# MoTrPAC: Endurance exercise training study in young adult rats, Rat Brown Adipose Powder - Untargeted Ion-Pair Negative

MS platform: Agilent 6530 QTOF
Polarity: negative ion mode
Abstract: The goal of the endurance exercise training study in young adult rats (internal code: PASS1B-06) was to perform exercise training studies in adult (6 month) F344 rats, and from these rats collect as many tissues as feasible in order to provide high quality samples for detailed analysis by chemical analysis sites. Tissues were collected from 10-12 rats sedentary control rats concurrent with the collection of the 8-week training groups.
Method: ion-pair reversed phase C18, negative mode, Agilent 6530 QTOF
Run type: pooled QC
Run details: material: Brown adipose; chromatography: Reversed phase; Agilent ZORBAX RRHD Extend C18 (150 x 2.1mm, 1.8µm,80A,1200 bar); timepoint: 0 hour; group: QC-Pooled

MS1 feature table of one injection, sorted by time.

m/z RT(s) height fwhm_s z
1081.721 721 3.6e3 18 -
741.809 722 6.2e3 28 -
911.764 722 4.1e3 26 -
656.831 723 6.7e3 28 -
996.743 723 4.0e3 22 -
1166.698 723 2.6e3 18 -
143.992 725 2.8e3 10 -
390.001 725 2.1e3 8 -
432.271 726 7.1e3 8 1
141.017 726 3.3e3 6 -
381.011 727 6.2e3 11 1
735.792 727 4.7e3 23 -
463.016 727 3.6e3 12 1
465.988 727 3.4e3 8 -
468.962 727 2.3e3 9 -
1051.948 727 2.3e3 5 -
217.004 728 1.1e4 11 1
219.978 728 7.4e3 12 -
299.007 728 5.7e3 11 -
222.952 728 5.3e3 9 -
374.994 728 4.6e3 8 -
301.981 728 3.1e3 9 -
814.753 728 3.0e3 11 -
984.708 728 2.8e3 14 -
456.999 728 2.7e3 8 -
383.985 729 3.7e3 10 -
474.842 729 2.8e3 9 -
377.968 729 2.5e3 9 -
539.002 729 2.3e3 8 -
310.905 730 5.6e3 22 -
836.149 730 3.9e3 6 1
480.860 730 3.6e3 30 -
644.798 730 2.8e3 12 -
729.776 730 2.7e3 12 -
899.729 730 2.4e3 11 -
1069.686 730 2.1e3 14 -
565.838 731 4.9e3 29 -
559.820 731 3.2e3 10 -
395.882 734 6.7e3 23 -
243.900 734 2.2e3 18 -
389.241 736 4.7e3 9 1
430.329 738 3.9e3 7 1
820.770 738 3.7e3 23 -
427.355 738 2.1e3 6 -
905.747 740 3.5e3 37 -
276.994 740 2.4e3 10 -
1075.702 741 2.7e3 73 -
650.815 742 4.4e3 38 -
210.150 742 3.8e3 8 -
343.260 742 2.6e3 6 -
408.056 743 3.4e3 5 -
1160.680 743 2.5e3 24 -
249.033 744 3.5e3 5 -
990.725 744 2.7e3 51 -
414.261 748 9.7e3 7 1
850.165 748 6.3e3 7 1
924.126 748 3.4e3 7 1
1009.104 748 2.7e3 7 -
872.146 748 2.6e3 7 -
918.108 748 2.1e3 5 -
1094.079 749 2.8e3 6 -
839.147 749 2.4e3 6 -
387.023 751 2.3e3 30 -
294.984 755 2.4e3 6 -
577.030 756 3.3e3 11 -
627.028 756 2.5e3 13 -
539.036 756 2.3e3 4 -
591.035 757 2.1e3 20 -
417.019 757 2.1e3 19 -
599.261 758 3.2e3 7 1
477.027 758 2.6e3 17 -
682.224 758 2.4e3 5 -
621.033 758 2.2e3 8 -
509.032 758 2.1e3 22 -
597.246 759 4.0e3 6 -
454.051 760 3.0e3 8 -
760.478 760 2.6e3 6 -
484.376 760 2.6e3 7 -
479.029 761 2.3e3 18 -
563.022 762 3.4e3 23 -
525.281 763 2.2e3 6 -
501.024 764 2.6e3 21 -
639.039 765 2.1e3 16 -
467.016 766 2.7e3 21 -
507.031 767 2.8e3 20 -
611.034 767 2.3e3 20 -
514.027 767 2.1e3 36 -
559.037 768 3.4e3 27 -
645.034 768 3.4e3 20 -
463.019 768 2.9e3 19 -
583.033 768 2.6e3 17 -
409.005 768 2.3e3 10 -
523.029 769 2.4e3 28 -
617.043 769 2.3e3 7 -
625.031 769 2.3e3 6 -
451.028 769 2.1e3 5 -
499.016 770 3.6e3 27 -
523.020 770 3.2e3 13 -
493.027 770 2.9e3 18 -
603.047 770 2.6e3 7 -
601.035 770 2.3e3 22 -
417.018 770 2.3e3 22 -
459.014 770 2.3e3 5 -
635.044 770 2.3e3 13 -
864.181 771 4.3e3 7 1
529.022 771 3.4e3 9 -
669.042 771 2.6e3 8 1
425.338 771 2.4e3 7 -
489.025 771 2.2e3 11 -
473.016 772 3.0e3 23 -
567.035 772 2.9e3 34 -
471.024 772 2.1e3 6 -
437.023 773 3.3e3 24 -
441.013 773 3.0e3 27 -
431.288 773 2.9e3 7 -
449.018 773 2.7e3 41 -
429.013 773 2.6e3 7 -
435.012 773 2.5e3 54 -
433.018 773 2.3e3 7 -
469.024 774 3.9e3 47 -
623.043 774 2.8e3 12 1
447.022 774 2.7e3 24 -
445.016 774 2.6e3 34 -
591.041 775 3.9e3 31 -
631.033 775 3.2e3 19 -
525.030 775 3.2e3 36 -
423.011 775 3.1e3 56 -
653.035 775 2.6e3 7 -
491.023 775 2.6e3 19 -
400.245 775 2.2e3 4 -
533.031 776 3.8e3 30 1
621.041 776 3.0e3 23 -
455.016 777 4.8e3 50 -
497.024 777 3.6e3 18 -
515.025 777 3.5e3 42 -
481.022 777 3.5e3 18 -
431.022 777 2.1e3 27 -
571.035 778 3.2e3 23 -
363.005 778 2.3e3 37 -
553.031 779 3.1e3 21 -
457.013 779 3.0e3 41 -
443.020 779 2.5e3 22 -
679.043 779 2.3e3 20 -
558.329 780 5.8e3 5 1
491.013 780 3.5e3 15 -
547.035 780 3.3e3 16 -
677.037 780 3.2e3 18 -
521.030 780 3.2e3 31 -
523.026 780 3.1e3 5 -
461.021 780 2.4e3 37 -
440.227 780 2.1e3 4 -
627.030 781 4.1e3 25 -
428.277 781 4.0e3 7 -
501.027 781 3.9e3 30 -
585.039 781 2.6e3 18 -
938.142 781 2.2e3 5 -
391.006 781 2.2e3 53 -
751.036 781 2.2e3 18 -
513.025 782 3.6e3 49 -
557.034 782 3.4e3 37 1
497.028 782 3.3e3 13 1
441.005 782 3.2e3 26 -
535.028 782 3.2e3 41 -
453.011 782 2.9e3 36 -
465.022 782 2.8e3 26 -
629.031 782 2.8e3 9 -
427.013 782 2.3e3 30 -
757.034 782 2.1e3 15 -
561.030 783 4.2e3 34 1
659.042 783 3.8e3 12 -
593.035 783 3.5e3 23 -
567.028 783 3.5e3 23 -
767.034 783 3.0e3 8 -
459.014 783 2.6e3 13 -
596.037 783 2.4e3 9 -
847.047 783 2.4e3 17 -
529.028 784 4.0e3 48 -
531.022 784 4.0e3 69 -
481.018 784 2.9e3 22 -
489.019 784 2.6e3 13 -
505.016 785 4.8e3 53 -
527.032 785 4.2e3 55 -
499.021 785 3.7e3 34 -
421.009 785 2.7e3 30 -
343.260 785 2.2e3 6 -
413.007 785 2.2e3 25 -
433.016 785 2.1e3 7 -
332.182 786 3.4e3 5 -
469.020 786 3.2e3 8 -
477.020 786 3.2e3 35 -
405.015 786 2.7e3 29 -
471.015 786 2.6e3 15 -
463.012 786 2.6e3 22 -
401.007 786 2.5e3 29 -
642.046 786 2.1e3 27 -
519.027 787 5.1e3 33 -
143.108 787 4.9e3 5 -
473.011 787 4.6e3 32 -
401.338 787 3.2e3 6 -
451.010 787 2.8e3 11 -
409.005 787 2.4e3 22 -
383.008 787 2.1e3 30 -
251.096 788 8.5e3 4 -
385.271 788 5.3e3 6 -
487.020 788 4.8e3 54 -
563.028 788 4.6e3 45 1
609.040 788 4.4e3 11 -
511.024 788 3.4e3 56 -
495.025 788 3.2e3 54 -
539.032 788 3.0e3 34 -
833.052 788 2.6e3 8 -
547.028 789 4.4e3 43 -
753.038 789 3.5e3 19 -
785.042 789 3.2e3 15 1
841.044 789 2.2e3 15 -
378.154 790 6.6e3 4 -
483.017 790 4.2e3 35 -
533.021 790 3.7e3 38 -
467.016 790 3.5e3 43 -
617.035 790 3.4e3 21 -
493.014 790 2.9e3 28 -
419.013 790 2.8e3 11 -
475.019 790 2.6e3 18 -
498.289 790 2.1e3 9 -
558.327 790 2.1e3 4 -
545.027 791 4.2e3 54 -
549.021 791 4.2e3 67 1
553.028 791 3.1e3 8 -
375.180 791 3.0e3 5 -
648.038 791 2.2e3 6 -
633.032 792 4.3e3 7 -
515.016 792 4.2e3 33 1
597.037 792 4.1e3 19 1
589.034 792 3.9e3 44 -
447.014 792 2.4e3 8 -
600.023 792 2.2e3 14 -
551.031 793 5.2e3 35 -
605.027 793 3.9e3 9 1
497.022 793 3.6e3 6 -
489.014 793 3.2e3 16 -
507.022 793 3.1e3 37 -
479.021 793 3.0e3 37 -
532.023 793 2.5e3 43 -
578.038 793 2.4e3 25 -
389.009 793 2.2e3 8 -
369.000 793 2.1e3 34 -
543.027 794 4.3e3 49 1
575.032 794 4.0e3 48 1
623.035 794 3.8e3 33 -
485.015 794 3.5e3 55 -
539.022 794 3.2e3 15 -
851.045 794 2.8e3 20 -
433.010 794 2.6e3 29 -
395.004 794 2.1e3 13 -
663.034 795 4.8e3 25 -
579.028 795 4.7e3 66 1
805.048 795 4.5e3 32 -
503.018 795 3.6e3 18 -
602.031 795 2.7e3 40 -
640.046 795 2.5e3 15 -
859.060 795 2.4e3 8 -
425.008 795 2.2e3 20 -
449.013 795 2.1e3 14 -
588.030 795 2.1e3 19 -
682.044 795 2.1e3 19 -
535.017 796 4.1e3 35 -
517.018 796 4.1e3 44 -
811.050 796 3.3e3 16 -
628.034 796 3.1e3 9 -
484.255 796 3.0e3 4 -
451.008 796 2.8e3 23 -
550.018 796 2.7e3 46 -
827.058 796 2.7e3 9 -
471.007 796 2.5e3 31 -
863.052 796 2.3e3 27 -
710.050 796 2.2e3 10 -
635.035 797 3.9e3 30 -
477.013 797 2.8e3 27 -
570.028 797 2.8e3 20 -
592.036 797 2.5e3 40 -
834.045 797 2.3e3 22 -
391.003 797 2.2e3 16 -
670.053 797 2.2e3 5 -
546.031 797 2.1e3 50 -
736.055 797 2.1e3 10 -
555.014 798 4.9e3 37 -
823.050 798 4.0e3 47 -
869.056 798 3.1e3 28 -
610.042 798 2.9e3 15 -
622.039 798 2.5e3 28 -
634.042 798 2.5e3 26 -
590.033 798 2.3e3 21 -
381.001 798 2.2e3 25 -
560.036 798 2.2e3 14 -
595.023 799 4.4e3 29 -
625.030 799 4.4e3 46 -
577.031 799 4.1e3 47 1
835.050 799 3.2e3 42 -
495.010 799 3.2e3 32 -
525.022 799 2.6e3 11 -
582.028 799 2.6e3 46 -
857.055 799 2.5e3 49 -
718.052 799 2.4e3 23 -
496.304 799 2.3e3 8 -
879.058 799 2.1e3 16 -
778.039 799 2.1e3 16 -
583.031 800 5.6e3 23 1
639.038 800 4.6e3 38 -
607.031 800 4.0e3 33 -
821.050 800 3.8e3 35 -
459.006 800 2.9e3 21 -
475.007 800 2.6e3 26 -
867.057 800 2.6e3 53 -
564.032 800 2.6e3 13 -
914.193 800 2.6e3 14 -
401.003 800 2.4e3 19 -
883.053 800 2.3e3 30 -
680.049 800 2.2e3 8 -
574.030 800 2.2e3 12 -
650.038 800 2.2e3 13 -
887.052 800 2.1e3 21 -
601.032 801 5.3e3 28 -
569.024 801 5.1e3 53 -
673.039 801 5.0e3 40 -
785.051 801 4.4e3 36 -
671.037 801 4.4e3 50 -
617.029 801 4.2e3 9 -
545.019 801 4.0e3 19 -
837.051 801 3.1e3 45 -
445.010 801 3.1e3 16 -
833.047 801 2.8e3 31 -
662.037 801 2.8e3 26 -
859.052 801 2.6e3 47 -
479.014 801 2.4e3 17 -
732.049 801 2.3e3 9 -
881.060 801 2.3e3 54 -
566.028 801 2.3e3 24 -
826.033 801 2.2e3 23 -
714.046 801 2.1e3 15 -
659.036 802 5.3e3 44 1
629.035 802 4.8e3 40 -
581.024 802 4.6e3 64 -
599.024 802 4.4e3 56 -
795.045 802 3.6e3 57 -
829.050 802 3.5e3 33 -
648.045 802 3.2e3 12 -
843.050 802 3.1e3 33 -
845.053 802 3.1e3 22 -
652.038 802 3.0e3 44 -
851.059 802 2.7e3 29 -
666.042 802 2.7e3 18 -
439.007 802 2.7e3 12 -
624.041 802 2.4e3 19 -
681.029 803 5.0e3 52 -
723.039 803 4.8e3 50 1
537.021 803 4.7e3 58 -
621.034 803 4.5e3 31 -
717.040 803 4.4e3 40 -
551.024 803 4.3e3 12 1
561.023 803 3.8e3 34 -
593.029 803 3.8e3 35 -
803.047 803 3.7e3 54 -
557.022 803 3.5e3 20 -
614.031 803 3.5e3 39 -
815.052 803 3.4e3 50 -
664.042 803 3.4e3 6 -
580.029 803 2.7e3 6 -
849.051 803 2.6e3 27 -
508.251 803 2.4e3 5 -
469.012 803 2.4e3 9 -
514.022 803 2.3e3 20 -
608.030 803 2.3e3 7 -
449.006 803 2.1e3 13 -
565.019 804 4.2e3 31 -
775.043 804 4.1e3 23 1
672.043 804 2.9e3 26 -
509.006 804 2.8e3 26 -
525.012 804 2.5e3 27 -
861.058 804 2.5e3 32 -
865.051 804 2.5e3 26 -
697.036 805 5.4e3 44 1
627.032 805 4.7e3 68 -
735.043 805 4.5e3 52 1
653.031 805 4.4e3 38 -
655.037 805 4.4e3 38 1
609.026 805 3.9e3 17 1
573.019 805 3.9e3 20 -
589.026 805 3.8e3 25 -
491.008 805 3.2e3 23 -
521.015 805 3.2e3 16 -
827.046 805 3.1e3 29 -
594.033 805 2.7e3 49 -
853.049 805 2.4e3 30 1
865.061 805 2.4e3 22 -
730.048 805 2.3e3 7 -
702.031 805 2.2e3 11 -
633.028 806 6.1e3 33 1
709.036 806 5.6e3 53 -
675.033 806 5.6e3 46 -
605.017 806 5.3e3 26 -
